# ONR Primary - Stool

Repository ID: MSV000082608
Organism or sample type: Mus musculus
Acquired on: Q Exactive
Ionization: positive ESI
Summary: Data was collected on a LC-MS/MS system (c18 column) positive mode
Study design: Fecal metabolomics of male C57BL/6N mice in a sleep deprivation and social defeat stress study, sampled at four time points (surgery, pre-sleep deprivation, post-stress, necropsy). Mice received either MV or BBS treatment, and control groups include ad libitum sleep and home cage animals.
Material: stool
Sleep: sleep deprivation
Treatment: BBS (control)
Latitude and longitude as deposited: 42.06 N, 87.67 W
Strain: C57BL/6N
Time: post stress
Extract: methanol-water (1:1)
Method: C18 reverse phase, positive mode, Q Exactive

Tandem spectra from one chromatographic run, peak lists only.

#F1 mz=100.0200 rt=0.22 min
strong (>30%): 58.998 77.008 82.014
medium (5-30%): 95.019
weak (<5%): 59.941 83.014

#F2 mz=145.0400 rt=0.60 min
strong (>30%): 122.019
medium (5-30%): 84.960 97.007 113.029 121.966
weak (<5%): 98.096 102.970 126.037

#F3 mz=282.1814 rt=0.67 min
strong (>30%): 110.071 236.176 282.178
medium (5-30%): 64.965 70.065 72.081 83.060 84.081 95.060 124.073 136.076 156.077 169.058 182.117 264.019 269.722
weak (<5%): 63.984

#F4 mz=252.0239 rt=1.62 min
strong (>30%): 207.076 252.023
medium (5-30%): 62.966 76.007 221.093 233.092

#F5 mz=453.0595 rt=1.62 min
strong (>30%): 264.017 282.028 453.061
medium (5-30%): 238.039
weak (<5%): 220.027 246.007

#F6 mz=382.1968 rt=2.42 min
strong (>30%): 336.192 382.195
medium (5-30%): 70.065 72.081 84.081 86.096 110.071 136.075 223.108 303.167 318.180 337.195
weak (<5%): 84.045 156.076

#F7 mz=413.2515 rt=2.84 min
strong (>30%): 413.252
medium (5-30%): 70.065 72.081 84.081 86.096 110.071 368.200

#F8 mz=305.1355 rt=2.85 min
strong (>30%): 305.136
medium (5-30%): 56.965 70.065 84.081 123.045 124.076 221.253 251.288 281.791

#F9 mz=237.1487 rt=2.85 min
strong (>30%): 237.148
medium (5-30%): 67.054 71.049 79.055 81.070 84.081 95.085 107.049 107.086 119.085 121.065 131.086 135.081 157.102 177.127 219.137 220.186

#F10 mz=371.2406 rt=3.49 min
strong (>30%): 371.241
weak (<5%): 62.902 67.055 70.065 77.946 81.070 84.081 86.096 88.860 95.049 110.071 121.065 129.067 130.065 187.148 241.979 255.118 353.247

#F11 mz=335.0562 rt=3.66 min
strong (>30%): 335.059
weak (<5%): 52.024 55.055 69.070 81.070 84.081 95.086 98.984 105.070 110.071 112.895 152.081 156.077 175.080 206.190 211.148 323.122

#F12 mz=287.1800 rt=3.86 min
strong (>30%): 270.149
medium (5-30%): 200.143 214.159 226.159 228.139 243.186 271.152

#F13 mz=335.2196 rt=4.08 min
strong (>30%): 65.038 81.070 84.081 95.049 95.085 123.080 133.102 145.101 175.111 176.107 227.142 249.164 299.201 317.224 325.048

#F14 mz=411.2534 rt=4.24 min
strong (>30%): 411.247
medium (5-30%): 81.070 84.081 93.070 95.086 107.085 109.101 121.065 121.102 131.086 133.101 143.085 145.101 159.117 161.133 173.133 175.148 183.117 393.278 394.317
weak (<5%): 67.054 105.070 119.086 125.097 161.829 176.828 239.046

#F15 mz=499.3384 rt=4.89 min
strong (>30%): 51.042 53.047 58.955 76.092 149.096 164.015 175.802 181.225 235.008 339.280

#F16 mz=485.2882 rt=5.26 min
strong (>30%): 485.284
medium (5-30%): 81.070 93.070 95.085 107.086 109.102 119.085 121.101 133.101 147.117 151.076 159.116 162.113 173.132 175.147 187.148 219.139 340.388 370.000 393.261 437.316
weak (<5%): 70.924 201.127

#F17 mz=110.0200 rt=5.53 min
strong (>30%): 87.004
medium (5-30%): 67.055 77.999 88.004 96.009

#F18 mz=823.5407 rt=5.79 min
strong (>30%): 413.236 431.246 449.257
medium (5-30%): 432.251 450.262 467.266
weak (<5%): 448.249

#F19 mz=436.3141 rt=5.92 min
strong (>30%): 436.314
weak (<5%): 52.921 65.062 76.023 103.109 109.101 121.101 121.940 201.114 233.978 237.121 303.119

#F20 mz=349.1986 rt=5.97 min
strong (>30%): 349.198
medium (5-30%): 145.101 302.003 312.177

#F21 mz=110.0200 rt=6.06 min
strong (>30%): 87.004
medium (5-30%): 67.055 77.999 88.004 96.009

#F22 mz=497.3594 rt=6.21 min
strong (>30%): 184.073 479.314
medium (5-30%): 100.982 105.070 155.010 304.323 437.203

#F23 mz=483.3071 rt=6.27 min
strong (>30%): 483.301
medium (5-30%): 419.324
weak (<5%): 71.086 84.081 106.066 333.239

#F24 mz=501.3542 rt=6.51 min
strong (>30%): 501.354
weak (<5%): 104.107 175.906 443.249

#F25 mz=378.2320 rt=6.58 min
strong (>30%): 319.194 337.204 355.215
medium (5-30%): 243.090 338.209

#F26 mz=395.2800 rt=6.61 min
strong (>30%): 395.277
weak (<5%): 119.086 123.082 131.085 145.102 159.117 161.132 328.872

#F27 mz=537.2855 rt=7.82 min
strong (>30%): 282.279 537.284
medium (5-30%): 281.295 299.306 437.268 509.290
weak (<5%): 116.100 131.850 304.750 314.707

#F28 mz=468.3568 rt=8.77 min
strong (>30%): 468.357
medium (5-30%): 186.065 305.279
weak (<5%): 71.033 120.078 170.150 187.072 335.307 346.922 346.964

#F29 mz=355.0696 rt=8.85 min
strong (>30%): 73.047 91.057 95.016 285.009 355.070
medium (5-30%): 61.011 71.086 75.026 77.005 79.021 93.036 117.073 131.088 135.084 268.978 331.302
weak (<5%): 286.010

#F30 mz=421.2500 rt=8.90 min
strong (>30%): 357.209
medium (5-30%): 53.962 130.103 161.841 166.960 259.310 335.167 337.182 339.197 375.220

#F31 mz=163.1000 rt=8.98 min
strong (>30%): 72.937 113.964 131.974
medium (5-30%): 90.948 163.097
weak (<5%): 133.953 154.990

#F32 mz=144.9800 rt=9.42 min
strong (>30%): 121.966
medium (5-30%): 62.929 103.955
weak (<5%): 144.982

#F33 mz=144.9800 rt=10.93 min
strong (>30%): 121.966
medium (5-30%): 62.929 103.955 144.982

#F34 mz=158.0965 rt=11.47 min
strong (>30%): 158.096
medium (5-30%): 90.977
weak (<5%): 67.050 71.033 117.960

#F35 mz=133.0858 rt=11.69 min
strong (>30%): 89.002 89.060
medium (5-30%): 64.928 90.063 98.007 117.960 123.964
weak (<5%): 58.891

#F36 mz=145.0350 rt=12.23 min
strong (>30%): 122.019
medium (5-30%): 84.960 97.008 121.966
weak (<5%): 62.929
